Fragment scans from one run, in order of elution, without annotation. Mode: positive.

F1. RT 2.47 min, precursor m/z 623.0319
287.936 | 40
289.931 | 60
290.917 | 40
291.928 | 41
329.948 | 40
331.944 | 115
351.951 | 90
353.947 | 49
393.964 | 194
395.961 | 40
413.971 | 126
415.966 | 124
455.982 | 186
457.977 | 58
475.989 | 217
477.986 | 358
540.005 | 938
541.008 | 108
558.015 | 284
623.032 | 1000

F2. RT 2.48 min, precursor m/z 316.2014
81.039 | 135
84.054 | 57
95.056 | 47
102.063 | 1000
103.065 | 85
115.011 | 76
123.091 | 402
128.081 | 94
254.078 | 52
316.205 | 183

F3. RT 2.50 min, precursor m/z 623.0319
269.926 | 41
287.937 | 40
289.931 | 48
291.926 | 44
329.949 | 38
331.945 | 98
333.941 | 37
351.952 | 92
373.956 | 38
393.963 | 214
395.959 | 43
413.970 | 146
415.965 | 147
455.982 | 176
457.981 | 60
475.990 | 239
477.986 | 354
540.004 | 917
541.008 | 88
558.016 | 317
623.031 | 1000

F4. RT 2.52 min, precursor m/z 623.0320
269.924 | 47
287.937 | 38
289.931 | 54
290.916 | 39
291.928 | 41
331.945 | 114
351.952 | 88
353.947 | 45
393.963 | 208
395.960 | 41
413.971 | 121
415.967 | 119
455.983 | 171
457.979 | 56
475.990 | 184
477.986 | 338
540.004 | 939
541.007 | 107
558.015 | 299
623.032 | 1000

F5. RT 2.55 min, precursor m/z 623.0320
269.924 | 47
287.935 | 43
289.933 | 70
331.945 | 126
351.952 | 81
353.946 | 45
373.957 | 47
393.964 | 223
413.972 | 138
415.966 | 129
455.984 | 192
457.980 | 60
475.989 | 202
477.986 | 384
540.005 | 1000
541.005 | 101
558.015 | 307
623.032 | 979

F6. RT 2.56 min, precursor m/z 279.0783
92.020 | 231
108.017 | 786
122.045 | 46
124.062 | 1000
125.064 | 50
155.989 | 585
186.013 | 362
204.025 | 603
205.031 | 63
213.096 | 293
279.078 | 133

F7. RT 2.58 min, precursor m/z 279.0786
92.020 | 264
95.032 | 51
108.017 | 627
122.046 | 77
124.061 | 1000
125.065 | 58
155.989 | 431
186.014 | 288
204.026 | 527
213.097 | 202
279.079 | 125

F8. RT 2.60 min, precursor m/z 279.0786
92.020 | 281
95.031 | 53
108.017 | 665
122.045 | 123
124.061 | 1000
125.045 | 44
125.065 | 44
155.989 | 394
186.014 | 273
204.026 | 533
213.096 | 204
279.078 | 118

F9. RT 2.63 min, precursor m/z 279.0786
92.020 | 257
95.031 | 42
108.017 | 670
109.020 | 44
122.046 | 98
124.061 | 1000
125.064 | 52
155.989 | 404
186.014 | 263
204.026 | 495
213.096 | 192
279.077 | 100

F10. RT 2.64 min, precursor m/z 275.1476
65.005 | 82
80.019 | 83
83.053 | 111
85.000 | 58
91.026 | 173
92.020 | 255
93.042 | 167
95.055 | 93
98.946 | 61
105.043 | 68
108.018 | 710
109.075 | 77
117.043 | 79
119.060 | 233
122.044 | 146
124.062 | 1000
133.039 | 68
133.077 | 88
137.073 | 212
139.051 | 71
141.067 | 66
143.060 | 66
147.058 | 85
150.108 | 71
154.099 | 146
155.989 | 225
157.062 | 68
164.086 | 55
165.069 | 136
175.076 | 65
182.095 | 154
186.014 | 134
204.027 | 262
213.096 | 233
219.132 | 58
275.149 | 126

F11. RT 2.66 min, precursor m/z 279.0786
92.020 | 272
95.031 | 63
108.017 | 664
120.055 | 76
122.045 | 64
124.061 | 1000
155.989 | 306
186.014 | 202
204.026 | 445
205.029 | 45
213.096 | 229
279.080 | 95

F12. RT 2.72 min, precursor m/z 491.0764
120.054 | 63
152.996 | 356
164.053 | 51
244.982 | 78
251.090 | 152
293.162 | 53
308.113 | 53
326.088 | 51
488.203 | 73
489.232 | 105
491.075 | 1000

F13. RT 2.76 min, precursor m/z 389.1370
95.019 | 156
107.022 | 299
109.001 | 302
121.039 | 97
123.018 | 90
124.997 | 85
125.034 | 43
131.026 | 49
139.015 | 105
149.037 | 384
151.016 | 1000
152.020 | 68
153.031 | 104
165.034 | 224
167.050 | 99
177.035 | 437
178.037 | 64
195.048 | 151

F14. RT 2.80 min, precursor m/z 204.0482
116.023 | 162
144.021 | 390
145.024 | 41
162.033 | 1000
163.038 | 48

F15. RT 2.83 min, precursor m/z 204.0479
116.024 | 181
144.021 | 240
162.034 | 1000
163.037 | 59

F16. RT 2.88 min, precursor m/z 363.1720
107.059 | 84
123.017 | 69
133.039 | 89
145.040 | 65
145.080 | 133
159.060 | 77
159.097 | 77
161.038 | 121
171.058 | 131
173.075 | 94
181.080 | 71
183.063 | 65
195.060 | 84
197.079 | 78
201.073 | 322
202.076 | 67
206.091 | 78
209.079 | 159
213.073 | 110
219.085 | 65
221.116 | 74
223.095 | 76
224.104 | 164
225.111 | 297
239.089 | 169
239.137 | 107
253.104 | 89
253.147 | 94
263.128 | 240
268.135 | 114
281.141 | 1000
282.148 | 150
299.153 | 508
327.149 | 140
345.162 | 75
363.174 | 97

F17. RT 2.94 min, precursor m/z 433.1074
95.057 | 57
135.057 | 55
137.072 | 44
171.083 | 46
221.036 | 41
271.042 | 62
283.048 | 743
284.053 | 243
295.051 | 112
309.063 | 121
311.043 | 54
313.060 | 1000
314.067 | 115
315.147 | 44
323.081 | 225
324.087 | 41
333.068 | 57
337.060 | 302
349.062 | 266
350.065 | 47
351.076 | 72
361.067 | 69
367.077 | 61
379.073 | 135
380.082 | 60
397.089 | 65
431.169 | 66
431.255 | 85

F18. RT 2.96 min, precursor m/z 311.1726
79.022 | 50
105.042 | 54
119.061 | 63
120.054 | 52
123.056 | 48
128.041 | 47
129.044 | 55
133.078 | 42
135.019 | 49
135.057 | 52
135.091 | 61
145.043 | 42
145.078 | 40
147.057 | 63
149.073 | 83
151.052 | 48
155.064 | 82
157.080 | 95
159.093 | 45
171.061 | 88
171.097 | 39
185.078 | 102
187.094 | 42
197.081 | 44
217.059 | 47
246.103 | 49
249.147 | 45
267.048 | 39
291.142 | 53
293.171 | 40
309.153 | 248
311.171 | 1000

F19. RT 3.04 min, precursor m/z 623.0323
125.966 | 44
269.925 | 43
289.932 | 64
290.918 | 42
291.926 | 39
331.946 | 119
351.951 | 94
353.947 | 40
373.957 | 43
393.964 | 248
395.960 | 47
413.971 | 120
415.966 | 152
455.983 | 213
457.979 | 69
475.989 | 222
477.986 | 359
540.005 | 953
541.007 | 111
558.015 | 292
623.032 | 1000

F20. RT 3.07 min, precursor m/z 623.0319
125.967 | 49
269.924 | 49
287.936 | 45
289.931 | 85
290.916 | 49
291.928 | 47
329.949 | 43
331.944 | 130
351.952 | 79
353.947 | 47
373.957 | 52
393.964 | 248
413.971 | 154
415.966 | 142
455.983 | 209
457.980 | 59
475.990 | 225
477.985 | 372
478.983 | 41
540.004 | 948
541.007 | 110
558.014 | 334
623.032 | 1000

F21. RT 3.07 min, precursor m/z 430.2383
99.016 | 48
102.063 | 59
115.013 | 133
123.091 | 129
159.044 | 344
216.106 | 1000
217.109 | 132
242.124 | 65
430.239 | 121

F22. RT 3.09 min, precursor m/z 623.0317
269.925 | 41
289.931 | 68
290.914 | 44
291.927 | 42
329.949 | 41
331.944 | 98
351.951 | 84
353.946 | 48
373.957 | 42
393.964 | 232
413.971 | 138
415.967 | 129
455.982 | 196
457.978 | 59
475.989 | 224
477.985 | 361
478.984 | 47
540.004 | 916
541.008 | 105
558.015 | 307
623.032 | 1000

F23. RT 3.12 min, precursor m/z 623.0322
289.932 | 54
329.949 | 42
331.944 | 99
351.951 | 67
353.948 | 39
393.964 | 192
413.971 | 121
415.967 | 132
455.984 | 180
457.979 | 59
475.990 | 201
477.985 | 335
478.984 | 40
540.004 | 902
541.005 | 96
558.015 | 268
623.031 | 1000

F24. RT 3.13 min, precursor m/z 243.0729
103.026 | 86
118.040 | 47
145.054 | 207
146.057 | 42
157.042 | 48
170.050 | 249
171.060 | 54
172.067 | 1000
173.071 | 91
190.074 | 59
197.065 | 59
198.048 | 936
199.053 | 91
200.065 | 172
216.060 | 528
217.059 | 67
227.043 | 52
243.073 | 611

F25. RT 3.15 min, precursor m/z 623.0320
269.924 | 46
287.935 | 40
289.932 | 63
311.937 | 43
329.948 | 40
331.944 | 131
333.938 | 39
351.952 | 87
352.936 | 38
353.948 | 44
393.964 | 233
395.960 | 38
413.971 | 144
415.966 | 127
455.984 | 179
457.981 | 57
475.990 | 211
477.985 | 359
540.005 | 938
541.007 | 105
558.015 | 283
559.021 | 38
623.032 | 1000

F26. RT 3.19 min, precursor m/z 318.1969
131.062 | 52
145.078 | 50
155.063 | 47
160.091 | 110
171.060 | 124
174.108 | 100
183.062 | 47
184.093 | 41
198.086 | 43
198.108 | 84
203.089 | 44
210.085 | 49
211.092 | 62
211.130 | 52
212.126 | 87
225.113 | 117
229.108 | 280
254.176 | 536
255.178 | 74
256.194 | 67
282.172 | 67
300.185 | 1000
301.188 | 182
318.194 | 113

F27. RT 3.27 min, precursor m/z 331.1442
105.041 | 59
155.063 | 68
159.059 | 60
171.096 | 88
173.039 | 121
175.091 | 61
181.080 | 90
183.061 | 89
187.057 | 432
195.062 | 72
195.100 | 83
196.069 | 74
197.076 | 88
199.057 | 79
207.099 | 136
208.109 | 62
209.078 | 59
209.115 | 81
210.087 | 67
213.073 | 61
221.114 | 73
223.098 | 89
224.103 | 164
225.074 | 147
225.111 | 442
226.113 | 87
227.088 | 91
234.123 | 64
238.084 | 97
249.114 | 71
249.150 | 133
267.124 | 1000
267.161 | 118
268.129 | 169
287.187 | 76
313.133 | 73

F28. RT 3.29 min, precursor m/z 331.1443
105.042 | 91
121.075 | 103
131.062 | 108
145.043 | 94
147.058 | 136
159.058 | 91
159.095 | 95
167.064 | 94
171.060 | 123
173.038 | 142
183.060 | 146
183.095 | 104
187.056 | 426
195.064 | 126
195.098 | 142
197.076 | 135
199.057 | 88
207.099 | 91
209.079 | 123
209.115 | 185
211.096 | 106
213.074 | 124
224.102 | 149
225.075 | 163
225.113 | 475
226.117 | 109
238.086 | 92
241.177 | 107
249.149 | 121
251.164 | 89
252.098 | 100
267.124 | 1000
267.162 | 123
268.129 | 123
269.177 | 140
313.133 | 93

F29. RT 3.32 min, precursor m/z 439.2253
95.058 | 53
105.044 | 83
115.024 | 41
121.075 | 87
137.071 | 53
145.043 | 47
145.078 | 77
151.051 | 50
151.091 | 54
157.078 | 43
161.075 | 60
163.090 | 48
171.095 | 51
175.090 | 50
181.070 | 63
187.090 | 43
251.075 | 53
251.111 | 41
259.150 | 53
267.107 | 89
271.109 | 41
279.107 | 49
283.100 | 43
307.143 | 45
317.121 | 40
333.134 | 40
369.184 | 97
377.195 | 49
379.126 | 62
381.180 | 44
391.130 | 44
436.191 | 47
437.207 | 275
437.245 | 224
439.225 | 1000

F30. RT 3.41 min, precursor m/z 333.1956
93.041 | 288
107.058 | 313
119.059 | 407
121.075 | 254
131.061 | 412
133.076 | 535
143.061 | 469
145.078 | 814
147.058 | 627
147.095 | 431
149.074 | 445
155.064 | 301
157.077 | 432
159.059 | 314
159.096 | 472
169.080 | 493
171.061 | 335
171.096 | 422
173.075 | 335
173.113 | 267
183.100 | 360
185.113 | 459
187.094 | 282
197.116 | 373
199.091 | 257
199.129 | 366
209.115 | 277
211.094 | 383
213.109 | 470
213.145 | 262
227.127 | 342
231.121 | 298
241.179 | 518
267.162 | 298
269.178 | 558
333.191 | 1000

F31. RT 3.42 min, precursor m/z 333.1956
105.042 | 808
107.059 | 639
119.059 | 562
121.075 | 679
131.061 | 457
133.077 | 408
143.061 | 409
145.078 | 886
147.057 | 822
147.092 | 771
149.073 | 602
155.061 | 374
157.079 | 707
159.095 | 791
161.074 | 727
163.091 | 411
169.080 | 396
171.060 | 365
171.096 | 1000
173.112 | 499
175.091 | 486
183.099 | 461
185.112 | 674
197.116 | 688
209.115 | 811
211.096 | 611
211.130 | 505
213.110 | 360
227.127 | 417
227.163 | 358
230.101 | 519
269.175 | 738
286.168 | 400
287.187 | 389
315.183 | 363
331.141 | 426

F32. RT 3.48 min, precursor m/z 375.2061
85.032 | 35
105.042 | 34
109.038 | 38
121.075 | 68
133.077 | 33
135.056 | 33
145.078 | 52
147.056 | 33
151.049 | 32
239.127 | 35
299.149 | 31
315.140 | 33
339.187 | 89
341.123 | 31
357.195 | 772
358.199 | 167
373.189 | 182
375.207 | 1000

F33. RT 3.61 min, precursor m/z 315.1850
81.039 | 75
95.055 | 77
105.041 | 78
109.074 | 75
117.044 | 91
119.058 | 129
121.039 | 146
129.046 | 91
131.061 | 149
133.039 | 95
133.077 | 183
137.073 | 127
143.061 | 159
145.078 | 239
147.057 | 1000
147.095 | 84
148.061 | 96
149.073 | 158
155.063 | 110
157.078 | 118
159.095 | 97
161.074 | 467
163.090 | 589
169.080 | 116
187.094 | 91
189.109 | 80
195.099 | 154
197.114 | 97
199.094 | 123
209.113 | 141
211.131 | 140
213.111 | 155
251.166 | 100
253.146 | 93
269.177 | 274
315.185 | 431

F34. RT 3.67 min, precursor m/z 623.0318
125.966 | 41
269.923 | 52
287.935 | 41
289.931 | 62
291.928 | 41
329.949 | 38
331.945 | 119
351.950 | 100
353.948 | 48
373.956 | 44
391.970 | 40
393.964 | 231
395.959 | 40
413.972 | 142
415.966 | 136
455.983 | 177
457.978 | 55
475.990 | 222
477.985 | 370
478.984 | 43
540.004 | 940
541.006 | 99
558.015 | 311
623.031 | 1000

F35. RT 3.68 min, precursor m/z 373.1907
91.024 | 49
95.019 | 30
95.055 | 33
98.955 | 28
109.073 | 65
121.038 | 27
121.074 | 30
123.055 | 53
123.091 | 32
135.058 | 29
137.037 | 34
137.071 | 45
145.079 | 62
149.073 | 67
159.097 | 42
161.110 | 31
163.090 | 29
167.063 | 34
167.081 | 34
173.115 | 38
199.131 | 28
207.091 | 26
209.114 | 66
267.156 | 78
268.163 | 30
269.176 | 29
272.188 | 28
313.133 | 28
315.185 | 27
330.196 | 30
353.163 | 39
355.177 | 46
355.946 | 27
357.192 | 60
371.171 | 130
373.191 | 1000

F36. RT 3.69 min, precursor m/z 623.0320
125.967 | 42
269.924 | 45
287.937 | 37
289.932 | 72
291.927 | 39
331.944 | 130
349.955 | 37
351.952 | 85
353.947 | 44
373.956 | 46
393.963 | 235
413.971 | 124
415.966 | 141
455.982 | 178
457.978 | 64
475.990 | 224
477.985 | 355
540.004 | 923
541.006 | 97
558.016 | 291
559.018 | 43
623.031 | 1000

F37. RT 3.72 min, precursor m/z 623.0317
125.966 | 40
289.932 | 69
290.915 | 47
291.927 | 36
317.056 | 80
329.948 | 37
331.943 | 106
333.940 | 42
351.952 | 89
393.964 | 220
395.960 | 43
413.971 | 129
415.965 | 108
455.983 | 197
457.980 | 58
475.988 | 228
477.986 | 348
478.984 | 43
540.004 | 896
541.007 | 86
558.015 | 304
559.017 | 44
623.032 | 1000

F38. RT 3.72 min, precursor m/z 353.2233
93.041 | 175
95.056 | 319
105.041 | 310
107.058 | 345
109.073 | 364
119.059 | 373
121.075 | 620
131.062 | 181
133.077 | 525
135.093 | 436
139.089 | 263
145.079 | 411
147.056 | 260
147.094 | 1000
149.072 | 265
149.109 | 276
159.095 | 691
161.112 | 490
168.080 | 232
171.098 | 213
173.112 | 726
175.125 | 166
185.111 | 217
187.129 | 240
193.105 | 228
199.129 | 190
201.110 | 166
201.146 | 172
243.196 | 672
253.182 | 417
261.206 | 343
269.176 | 238
271.192 | 460
289.204 | 625
307.215 | 315
351.208 | 186

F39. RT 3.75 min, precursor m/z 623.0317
147.021 | 159
287.935 | 39
289.932 | 66
291.928 | 36
309.941 | 40
317.055 | 261
331.944 | 101
351.952 | 81
353.945 | 48
373.957 | 37
393.965 | 207
395.960 | 48
413.971 | 123
415.968 | 120
455.982 | 172
457.979 | 61
475.990 | 205
477.986 | 370
478.980 | 36
540.003 | 882
541.005 | 96
558.015 | 304
623.031 | 1000

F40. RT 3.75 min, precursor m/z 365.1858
105.043 | 119
107.058 | 205
119.060 | 135
131.059 | 167
133.077 | 137
145.076 | 156
147.056 | 131
147.094 | 116
149.073 | 234
157.079 | 132
159.095 | 208
161.035 | 426
161.072 | 159
162.043 | 133
163.054 | 234
167.088 | 203
171.096 | 178
173.073 | 154
177.069 | 517
183.094 | 140
187.091 | 146
197.113 | 172
199.092 | 147
231.122 | 125
245.100 | 1000
246.104 | 170
253.144 | 587
254.146 | 130
257.176 | 180
267.160 | 184
283.157 | 240
299.152 | 376
301.167 | 204
303.181 | 214
314.178 | 395
365.185 | 149

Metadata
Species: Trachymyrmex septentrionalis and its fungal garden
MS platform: impact HD
This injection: latitude and longitude as deposited: 34.59 N, 78.45 W; material: fungus garden; extract: dichloromethane:methanol 2:1
Dataset: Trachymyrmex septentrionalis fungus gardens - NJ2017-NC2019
